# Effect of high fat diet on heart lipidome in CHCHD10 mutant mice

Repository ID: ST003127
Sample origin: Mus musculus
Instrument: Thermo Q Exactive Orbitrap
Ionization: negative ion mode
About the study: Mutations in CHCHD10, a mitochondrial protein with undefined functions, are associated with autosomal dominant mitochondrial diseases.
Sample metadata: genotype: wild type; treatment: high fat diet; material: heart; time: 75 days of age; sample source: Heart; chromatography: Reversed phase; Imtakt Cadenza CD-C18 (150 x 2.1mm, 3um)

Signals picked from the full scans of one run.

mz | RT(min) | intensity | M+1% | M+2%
1503.0247 | 17.31 | 1.3e5 | - | -
822.4727 | 17.31 | 1.3e5 | - | -
739.0362 | 17.31 | 9.0e4 | - | -
808.5518 | 17.31 | 7.9e4 | - | -
696.4969 | 17.33 | 1.7e5 | - | -
842.5504 | 17.35 | 3.9e5 | 54 | 54
904.6087 | 17.35 | 3.2e5 | - | -
1528.0367 | 17.35 | 2.5e5 | - | -
744.5642 | 17.35 | 2.4e5 | 66 | -
1554.0578 | 17.35 | 2.2e5 | - | -
738.5633 | 17.35 | 1.8e5 | - | -
1526.0248 | 17.35 | 1.3e5 | 71 | -
213.1470 | 17.35 | 1.1e5 | - | -
1580.1017 | 17.35 | 9.7e4 | - | -
931.5874 | 17.35 | 6.2e4 | - | -
808.5071 | 17.37 | 2.3e5 | - | -
1513.0471 | 17.37 | 2.2e5 | 84 | -
1581.1070 | 17.37 | 2.1e5 | 155 | 106
849.4973 | 17.37 | 1.5e5 | - | -
936.5379 | 17.37 | 9.9e4 | - | -
694.9943 | 17.39 | 1.9e5 | 54 | -
346.0557 | 17.39 | 1.3e5 | - | -
764.6367 | 17.39 | 1.2e5 | - | -
952.6092 | 17.39 | 1.1e5 | - | -
900.5700 | 17.39 | 5.2e4 | - | -
201.6906 | 17.39 | 5.0e4 | - | -
1522.0848 | 17.41 | 5.2e5 | 86 | 57
793.5538 | 17.41 | 4.4e5 | 45 | -
776.5223 | 17.41 | 4.0e5 | 64 | -
894.4822 | 17.41 | 2.8e5 | 56 | -
1552.0376 | 17.41 | 2.1e5 | 122 | -
862.5037 | 17.41 | 1.3e5 | 51 | -
578.5130 | 17.41 | 1.3e5 | - | -
951.4576 | 17.41 | 1.2e5 | - | -
1517.1293 | 17.43 | 4.9e5 | 78 | 56
1539.0622 | 17.43 | 4.4e5 | 95 | 37
561.5232 | 17.43 | 3.8e5 | 31 | -
848.4856 | 17.43 | 2.4e5 | - | -
765.0700 | 17.43 | 1.5e5 | - | -
1598.1088 | 17.43 | 1.1e5 | - | -
235.9260 | 17.43 | 9.5e4 | - | -
827.5202 | 17.45 | 3.2e5 | - | -
793.6084 | 17.45 | 2.7e5 | - | -
910.5822 | 17.45 | 1.5e5 | - | -
900.4989 | 17.45 | 1.5e5 | - | -
765.0841 | 17.45 | 1.3e5 | 40 | -
217.7331 | 17.45 | 4.1e4 | - | -
807.5198 | 17.47 | 1.9e5 | - | -
734.5130 | 17.47 | 1.6e5 | - | -
737.5835 | 17.47 | 1.5e5 | - | -
884.5665 | 17.47 | 1.1e5 | - | -
554.4788 | 17.47 | 1.0e5 | - | -
750.5442 | 17.49 | 4.4e5 | 51 | -
865.5914 | 17.49 | 3.5e5 | - | -
1576.1258 | 17.49 | 2.6e5 | 77 | -
858.5255 | 17.49 | 2.4e5 | - | -
946.5800 | 17.49 | 1.5e5 | - | -
955.5534 | 17.51 | 5.4e5 | 53 | 28
1594.1422 | 17.51 | 2.3e5 | 69 | -
221.8943 | 17.51 | 8.2e4 | - | -
850.5050 | 17.51 | 5.3e4 | - | -
561.4887 | 17.51 | 4.9e4 | - | -
205.6538 | 17.51 | 4.4e4 | - | -
800.5362 | 17.53 | 2.7e5 | - | -
787.5718 | 17.53 | 1.3e5 | - | -
735.5176 | 17.53 | 4.7e4 | - | -
773.6076 | 17.54 | 1.6e5 | - | -
871.5811 | 17.54 | 1.2e5 | - | -
299.2586 | 17.54 | 7.5e4 | - | -
202.6443 | 17.54 | 6.2e4 | - | -
297.2431 | 17.54 | 4.4e4 | - | -
848.5806 | 17.56 | 3.6e5 | - | -
773.4605 | 17.56 | 1.7e5 | - | -
857.5134 | 17.56 | 1.4e5 | - | -
859.5291 | 17.56 | 1.3e5 | - | -
1568.1196 | 17.56 | 1.3e5 | - | -
830.4963 | 17.56 | 1.1e5 | - | -
236.1051 | 17.56 | 8.4e4 | - | -
842.5235 | 17.58 | 2.4e5 | - | -
857.5656 | 17.58 | 1.1e5 | - | -
923.5830 | 17.58 | 1.1e5 | - | -
760.5265 | 17.60 | 1.3e5 | - | -
908.5642 | 17.60 | 1.2e5 | - | -
782.4958 | 17.62 | 5.0e5 | 57 | -
293.1759 | 17.62 | 4.2e5 | 23 | -
1555.0927 | 17.62 | 2.4e5 | - | -
1507.0888 | 17.62 | 1.4e5 | - | -
1266.9837 | 17.62 | 1.3e5 | - | -
831.4873 | 17.64 | 3.6e5 | - | -
1543.0982 | 17.64 | 1.9e5 | - | -
801.5673 | 17.64 | 1.4e5 | - | -
1536.0426 | 17.66 | 3.3e5 | 94 | -
844.4885 | 17.66 | 3.2e5 | 50 | -
846.4372 | 17.66 | 2.2e5 | - | -
761.5324 | 17.66 | 2.0e5 | - | -
876.4735 | 17.68 | 5.0e5 | 49 | -
830.4768 | 17.68 | 3.9e5 | - | -
933.5992 | 17.68 | 3.4e5 | 85 | -
787.5959 | 17.68 | 3.1e5 | - | -
1504.0728 | 17.68 | 2.4e5 | 94 | 82
1554.0856 | 17.68 | 2.2e5 | - | -
1486.0228 | 17.68 | 2.1e5 | - | -
938.5414 | 17.68 | 1.5e5 | - | -
894.4434 | 17.68 | 1.2e5 | - | -
232.3696 | 17.68 | 1.0e5 | - | -
340.2023 | 17.68 | 6.1e4 | - | -
311.1686 | 17.70 | 5.3e5 | - | -
933.4470 | 17.70 | 4.2e5 | 53 | -
1249.7800 | 17.70 | 1.9e5 | - | -
602.8904 | 17.70 | 8.2e4 | - | -
265.1475 | 17.70 | 5.7e4 | - | -
297.2434 | 17.70 | 5.7e4 | - | -
747.4264 | 17.72 | 3.5e5 | - | -
597.4845 | 17.72 | 3.5e5 | - | -
892.4423 | 17.72 | 2.0e5 | - | -
221.1543 | 17.72 | 1.5e5 | - | -
327.2326 | 17.72 | 9.3e4 | - | -
860.4995 | 17.72 | 7.8e4 | - | -
231.5017 | 17.72 | 5.0e4 | - | -
634.8818 | 17.74 | 2.2e5 | - | -
232.3641 | 17.74 | 9.4e4 | - | -
1233.7833 | 17.75 | 4.8e5 | - | -
339.1996 | 17.75 | 3.3e5 | - | -
473.2817 | 17.75 | 2.1e5 | - | -
1510.0259 | 17.75 | 1.7e5 | - | -
312.1716 | 17.75 | 9.2e4 | - | -
1235.7888 | 17.75 | 8.9e4 | - | -
794.5345 | 17.77 | 2.3e5 | - | -
297.1527 | 17.77 | 1.7e5 | - | -
839.5558 | 17.79 | 5.3e5 | - | -
325.1842 | 17.79 | 4.3e5 | 32 | -
1516.0845 | 17.79 | 3.8e5 | - | -
1542.0307 | 17.79 | 3.4e5 | 135 | 58
851.5673 | 17.79 | 2.9e5 | - | -
902.4859 | 17.79 | 2.8e5 | - | -
959.6156 | 17.79 | 2.5e5 | - | -
1587.0782 | 17.79 | 2.4e5 | - | -
1539.0676 | 17.79 | 2.4e5 | - | -
211.8247 | 17.79 | 6.5e4 | - | -
211.8204 | 17.79 | 5.4e4 | - | -
1234.7875 | 17.81 | 3.7e5 | - | -
231.9314 | 17.81 | 3.0e5 | - | -
856.4923 | 17.81 | 2.6e5 | - | -
752.5244 | 17.81 | 2.5e5 | - | -
215.0096 | 17.81 | 2.4e5 | - | -
771.9637 | 17.81 | 2.2e5 | - | -
773.0794 | 17.81 | 1.6e5 | - | -
1540.1141 | 17.83 | 4.3e5 | 92 | 41
808.5123 | 17.83 | 3.9e5 | - | -
1566.1234 | 17.83 | 2.3e5 | 101 | -
959.4602 | 17.83 | 2.0e5 | - | -
857.5026 | 17.85 | 2.7e5 | - | -
772.6438 | 17.85 | 1.6e5 | - | -
903.4909 | 17.85 | 1.6e5 | - | -
722.5148 | 17.85 | 1.6e5 | - | -
752.5603 | 17.85 | 1.2e5 | - | -
233.1542 | 17.85 | 6.7e4 | - | -
824.5456 | 17.87 | 2.0e5 | - | -
783.5196 | 17.87 | 1.5e5 | - | -
823.5511 | 17.89 | 2.4e5 | - | -
962.5554 | 17.91 | 4.1e5 | - | -
1574.1147 | 17.91 | 3.2e5 | 78 | -
794.5720 | 17.91 | 3.1e5 | - | -
864.6122 | 17.93 | 5.4e5 | 61 | -
820.5771 | 17.93 | 4.5e5 | - | -
694.9947 | 17.93 | 2.5e5 | - | -
801.5589 | 17.93 | 8.5e4 | - | -
931.5649 | 17.95 | 2.0e5 | - | -
844.5645 | 17.95 | 1.9e5 | - | -
872.5717 | 17.95 | 1.9e5 | - | -
219.5276 | 17.95 | 1.8e5 | - | -
1069.5220 | 17.95 | 1.0e5 | - | -
219.9013 | 17.97 | 5.1e5 | - | -
877.8992 | 17.97 | 4.5e5 | 66 | -
879.2630 | 17.97 | 3.6e5 | 61 | -
921.6005 | 17.97 | 1.9e5 | - | -
220.1523 | 17.97 | 8.9e4 | - | -
1566.9651 | 17.97 | 7.8e4 | - | -
879.4803 | 17.98 | 4.8e5 | - | -
879.7100 | 17.98 | 4.3e5 | - | -
795.5726 | 17.98 | 2.8e5 | - | -
219.7759 | 17.98 | 1.9e5 | - | -
1019.6710 | 17.98 | 1.8e5 | - | -
925.5989 | 18.00 | 5.4e5 | - | -
825.5662 | 18.00 | 4.2e5 | - | -
1024.5246 | 18.00 | 3.9e5 | - | -
930.5599 | 18.00 | 2.9e5 | - | -
1083.5717 | 18.00 | 2.8e5 | - | -
963.5588 | 18.00 | 2.8e5 | - | -
1026.5248 | 18.00 | 1.8e5 | - | -
1008.5507 | 18.02 | 4.0e5 | 97 | -
647.4658 | 18.04 | 2.3e5 | - | -
922.6173 | 18.04 | 1.6e5 | - | -
1233.7830 | 18.04 | 1.6e5 | - | -
1020.6720 | 18.04 | 1.3e5 | - | -
824.5827 | 18.06 | 2.0e5 | - | -
1539.0628 | 18.06 | 1.6e5 | - | -
832.5127 | 18.08 | 3.6e5 | 52 | -
1501.0968 | 18.08 | 2.6e5 | - | -
1014.5668 | 18.08 | 1.9e5 | - | -
